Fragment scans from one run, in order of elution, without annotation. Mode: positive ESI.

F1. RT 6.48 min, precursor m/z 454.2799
peak(355.1921, 13)
peak(373.1650, 15)
peak(373.2025, 14)
peak(391.1730, 13)
peak(401.1579, 11)
peak(401.1981, 23)
peak(419.1700, 24)
peak(419.2184, 22)
peak(437.1712, 12)
peak(454.2816, 100)

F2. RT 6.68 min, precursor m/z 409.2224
peak(95.0493, 70)
peak(107.0856, 52)
peak(121.0648, 100)
peak(123.0804, 45)
peak(169.0860, 43)
peak(187.0965, 56)
peak(188.0997, 49)
peak(373.2040, 48)
peak(392.1753, 43)
peak(409.2266, 59)

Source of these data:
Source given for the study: Ocean Environmental Samples
MS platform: Q Exactive
Run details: method: Q Exactive
Title: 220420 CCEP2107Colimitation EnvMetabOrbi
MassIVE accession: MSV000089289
